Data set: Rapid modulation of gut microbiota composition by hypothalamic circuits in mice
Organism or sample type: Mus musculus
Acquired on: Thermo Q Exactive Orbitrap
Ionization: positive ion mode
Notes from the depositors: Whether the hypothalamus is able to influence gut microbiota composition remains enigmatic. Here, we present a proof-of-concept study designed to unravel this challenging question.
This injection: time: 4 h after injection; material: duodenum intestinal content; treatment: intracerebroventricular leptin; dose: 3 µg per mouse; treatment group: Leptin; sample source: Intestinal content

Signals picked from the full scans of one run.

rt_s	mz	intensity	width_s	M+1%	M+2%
1338	201.123	1.3e5	16	-	-
1338	132.107	1.2e5	13	-	-
1338	118.066	1.1e5	13	-	-
1338	229.154	1.0e5	13	-	-
1338	213.123	5.5e4	19	-	-
1338	154.990	5.4e4	164	-	-
1338	173.043	4.8e4	74	-	-
1338	186.076	4.4e4	235	-	-
1338	245.186	4.3e4	16	-	-
1355	197.001	3.8e5	637	7	-
1358	105.042	1.9e6	20	-	-
1358	74.096	1.8e6	20	-	-
1358	144.982	1.1e6	61	-	-
1358	226.936	5.3e4	151	-	-
1364	162.112	1.0e6	13	-	-
1364	160.133	2.9e5	13	-	-
1364	138.055	4.7e4	77	-	-
1364	758.568	4.6e4	35	-	-
1374	239.642	6.1e4	32	-	-
1380	118.066	8.9e4	23	-	-
1384	144.982	1.1e6	16	-	-
1387	90.977	1.2e5	322	-	-
1390	83.056	9.4e4	23	-	-
1393	286.692	9.0e4	22	23	-
1393	135.003	7.0e4	226	-	-
1396	115.070	1.4e6	45	-	-
1396	76.039	1.0e6	51	-	-
1396	79.990	5.4e5	58	-	-
1396	141.113	5.3e5	65	-	-
1396	142.948	1.0e5	190	-	-
1396	81.047	9.3e4	13	-	-
1396	175.954	7.6e4	280	-	-
1396	227.925	4.5e4	71	-	-
1400	114.063	2.4e5	84	-	-
1409	114.074	4.5e4	132	-	-
1412	254.653	1.0e5	19	-	-
1416	104.071	2.1e6	13	-	-
1416	74.096	2.0e6	145	-	-
1416	124.100	1.5e6	13	-	-
1416	150.058	1.5e6	81	-	-
1416	122.084	1.3e6	13	-	-
1416	144.982	1.2e6	36	-	-
1416	88.076	8.8e5	274	-	-
1416	86.096	7.5e5	13	-	-
1416	79.990	6.1e5	55	-	-
1416	61.040	5.7e5	125	-	-
1416	125.071	3.7e5	13	-	-
1416	91.052	2.8e5	13	-	-
1416	131.081	1.7e5	13	-	-
1416	92.059	1.6e5	13	-	-
1416	158.964	8.1e4	184	-	-
1416	348.310	6.7e4	148	-	-
1416	79.043	6.6e4	32	-	-
1416	662.571	6.1e4	206	-	-
1416	111.044	5.2e4	19	-	-
1416	180.087	5.1e4	42	-	-
1416	73.084	4.7e4	29	-	-
1416	164.092	4.5e4	16	-	-
1419	110.060	9.4e4	106	-	-
1432	114.062	2.8e5	94	-	-
1432	199.001	2.0e5	64	-	-
1435	184.985	4.8e5	71	-	-
1435	201.976	1.5e5	97	-	-
1435	200.997	9.2e4	55	-	-
1435	141.983	6.1e4	61	-	-
1435	203.971	5.3e4	122	-	-
1441	88.076	9.3e5	209	-	-
1441	114.033	8.7e4	45	-	-
1441	228.007	7.2e4	58	-	-
1445	186.981	2.0e5	61	-	-
1445	139.988	1.8e5	74	-	-
1445	226.012	1.7e5	65	-	-
1445	181.014	8.5e4	90	-	-
1445	243.002	8.0e4	87	-	-
1445	636.554	4.9e4	335	-	-
1448	110.060	8.6e4	26	-	-
1448	114.035	5.5e4	45	-	-
1461	83.040	1.3e5	45	-	-
1467	114.062	2.1e5	74	-	-
1467	110.060	8.6e4	58	-	-
1471	118.066	9.9e4	13	-	-
1477	91.058	6.2e5	13	12	-
1477	124.100	5.0e5	13	-	-
1477	94.062	3.5e5	13	11	-
1477	132.097	5.5e4	45	-	-
1480	130.159	8.6e5	251	-	-
1480	84.066	5.0e4	26	-	-
1483	225.207	1.2e5	45	-	-
1487	104.071	1.1e6	19	-	-
1487	79.990	5.4e5	64	-	-
1490	83.080	1.5e5	38	-	-
1496	183.989	6.0e4	199	-	-
1503	104.071	1.2e6	35	-	-
1519	74.096	1.4e6	23	-	-
1535	61.040	4.4e5	32	-	-
1538	74.096	1.4e6	84	-	-
1538	121.065	2.9e5	19	-	-
1538	61.029	2.6e5	16	-	-
1541	122.096	2.0e6	13	8	-
1541	227.125	1.7e6	13	-	-
